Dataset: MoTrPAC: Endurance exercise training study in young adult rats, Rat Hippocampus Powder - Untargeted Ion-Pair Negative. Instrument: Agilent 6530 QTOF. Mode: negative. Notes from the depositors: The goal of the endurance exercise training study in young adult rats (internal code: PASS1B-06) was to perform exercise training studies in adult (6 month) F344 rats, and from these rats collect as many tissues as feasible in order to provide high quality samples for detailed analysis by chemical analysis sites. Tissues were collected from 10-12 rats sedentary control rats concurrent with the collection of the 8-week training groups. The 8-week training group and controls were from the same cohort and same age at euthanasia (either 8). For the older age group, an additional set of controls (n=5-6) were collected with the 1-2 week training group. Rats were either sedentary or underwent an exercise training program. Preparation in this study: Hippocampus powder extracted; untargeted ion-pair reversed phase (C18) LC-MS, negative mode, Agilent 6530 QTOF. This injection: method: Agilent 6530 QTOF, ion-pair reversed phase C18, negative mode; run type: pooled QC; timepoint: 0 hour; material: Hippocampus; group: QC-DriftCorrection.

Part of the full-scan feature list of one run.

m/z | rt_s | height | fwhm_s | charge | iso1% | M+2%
802.487 | 955 | 7.4e2 | 10 | - | - | -
909.535 | 955 | 6.7e2 | 8 | - | - | -
949.535 | 956 | 1.3e3 | 11 | 1 | 54 | -
390.228 | 956 | 1.2e3 | 5 | - | - | -
947.527 | 956 | 1.0e3 | 14 | - | - | -
967.547 | 956 | 7.6e2 | 9 | - | - | -
578.344 | 956 | 7.5e2 | 8 | - | - | -
930.506 | 956 | 6.6e2 | 7 | - | - | -
546.320 | 956 | 6.6e2 | 9 | - | - | -
907.532 | 957 | 2.2e3 | 13 | - | - | -
1012.181 | 957 | 2.0e3 | 6 | - | - | -
305.248 | 957 | 1.9e3 | 5 | - | - | -
751.414 | 957 | 7.7e2 | 9 | - | - | -
545.284 | 957 | 7.1e2 | 14 | - | - | -
889.516 | 957 | 6.7e2 | 19 | - | - | -
820.220 | 958 | 3.6e3 | 8 | 1 | 35 | -
1075.153 | 958 | 2.3e3 | 8 | 1 | 33 | -
1160.129 | 958 | 1.9e3 | 7 | 1 | 34 | -
574.331 | 958 | 1.5e3 | 9 | - | - | -
647.292 | 958 | 1.4e3 | 7 | - | - | -
744.287 | 958 | 1.4e3 | 5 | - | - | -
729.294 | 958 | 7.7e2 | 5 | - | - | -
499.363 | 958 | 7.3e2 | 8 | - | - | -
905.197 | 959 | 3.4e3 | 7 | 1 | 32 | -
990.174 | 959 | 3.2e3 | 8 | 1 | 35 | -
552.352 | 959 | 2.8e3 | 9 | 1 | 28 | -
562.357 | 959 | 1.8e3 | 8 | 1 | 43 | -
961.623 | 959 | 1.3e3 | 5 | - | - | -
644.320 | 959 | 1.3e3 | 7 | - | - | -
983.604 | 959 | 1.2e3 | 5 | - | - | -
898.509 | 959 | 1.1e3 | 41 | 1 | 83 | -
848.546 | 959 | 8.4e2 | 8 | - | - | -
500.261 | 959 | 7.6e2 | 4 | - | - | -
732.266 | 959 | 6.9e2 | 4 | - | - | -
1088.651 | 960 | 3.3e3 | 6 | 1 | 53 | 28
1173.627 | 960 | 1.8e3 | 7 | 1 | 92 | -
283.264 | 960 | 1.4e3 | 9 | - | - | -
415.305 | 960 | 1.4e3 | 13 | - | - | -
1051.515 | 960 | 8.5e2 | 26 | - | - | -
326.192 | 961 | 1.8e3 | 38 | - | - | -
611.525 | 961 | 1.6e3 | 5 | - | - | -
568.363 | 961 | 1.5e3 | 11 | - | - | -
789.443 | 961 | 1.1e3 | 7 | 1 | 63 | -
758.533 | 961 | 9.5e2 | 7 | - | - | -
749.358 | 962 | 3.0e3 | 9 | 1 | 23 | -
1105.740 | 962 | 2.4e3 | 7 | 1 | 64 | -
583.467 | 962 | 2.3e3 | 8 | - | - | -
508.339 | 962 | 2.0e3 | 8 | 1 | 47 | -
1033.529 | 962 | 1.1e3 | 7 | - | - | -
902.536 | 962 | 9.1e2 | 12 | - | - | -
971.613 | 962 | 7.9e2 | 5 | 1 | 61 | -
1018.614 | 962 | 7.6e2 | 7 | - | - | -
425.188 | 963 | 3.1e3 | 9 | - | - | -
752.333 | 963 | 3.0e3 | 7 | 1 | 40 | -
837.310 | 963 | 2.0e3 | 8 | 1 | 30 | -
507.191 | 963 | 1.9e3 | 10 | 1 | 43 | -
1190.720 | 963 | 1.3e3 | 5 | - | - | -
437.143 | 963 | 1.3e3 | 6 | - | - | -
828.614 | 963 | 1.3e3 | 8 | - | - | -
834.531 | 963 | 1.2e3 | 9 | 1 | 53 | -
592.168 | 963 | 1.2e3 | 7 | - | - | -
746.384 | 963 | 1.2e3 | 8 | 1 | 64 | -
930.561 | 963 | 8.7e2 | 13 | - | - | -
1052.520 | 963 | 6.7e2 | 7 | - | - | -
504.216 | 964 | 3.1e3 | 9 | - | - | -
945.576 | 964 | 2.9e3 | 7 | 1 | 80 | -
923.864 | 964 | 1.8e3 | 8 | 1 | 57 | 31
834.335 | 964 | 1.3e3 | 10 | 1 | 31 | -
1138.821 | 964 | 1.1e3 | 5 | 1 | 84 | -
1141.794 | 964 | 1.0e3 | 6 | 1 | 66 | -
1115.533 | 964 | 9.1e2 | 6 | - | - | -
1027.579 | 964 | 8.0e2 | 6 | - | - | -
831.360 | 964 | 7.6e2 | 7 | - | - | -
700.435 | 965 | 2.8e3 | 7 | - | - | -
1056.817 | 965 | 2.7e3 | 6 | 1 | 70 | 27
948.552 | 965 | 2.7e3 | 8 | 1 | 63 | 19
501.243 | 965 | 2.7e3 | 7 | 1 | 30 | -
893.679 | 965 | 2.3e3 | 5 | 1 | 62 | -
697.461 | 965 | 2.2e3 | 7 | 1 | 45 | -
589.193 | 965 | 1.6e3 | 6 | - | - | -
942.598 | 965 | 1.4e3 | 8 | 1 | 90 | -
922.287 | 965 | 1.4e3 | 9 | - | - | -
1030.556 | 965 | 1.1e3 | 7 | 1 | 90 | -
593.467 | 965 | 1.0e3 | 6 | - | - | -
630.389 | 965 | 1.0e3 | 6 | - | - | -
896.657 | 965 | 1.0e3 | 5 | 1 | 74 | -
1001.843 | 965 | 9.9e2 | 9 | 1 | 85 | 41
785.418 | 965 | 9.6e2 | 5 | - | - | -
668.221 | 965 | 8.5e2 | 8 | - | - | -
919.311 | 965 | 8.2e2 | 8 | - | - | -
883.562 | 965 | 7.7e2 | 5 | - | - | -
586.220 | 966 | 2.3e3 | 7 | - | - | -
586.530 | 966 | 2.3e3 | 6 | 1 | 31 | -
506.325 | 966 | 1.7e3 | 12 | - | - | -
782.440 | 966 | 9.8e2 | 7 | - | - | -
703.408 | 966 | 8.4e2 | 9 | - | - | -
779.462 | 966 | 7.7e2 | 6 | - | - | -
510.165 | 967 | 1.2e3 | 8 | - | - | -
866.301 | 967 | 1.1e3 | 8 | - | - | -
583.243 | 967 | 1.0e3 | 9 | - | - | -
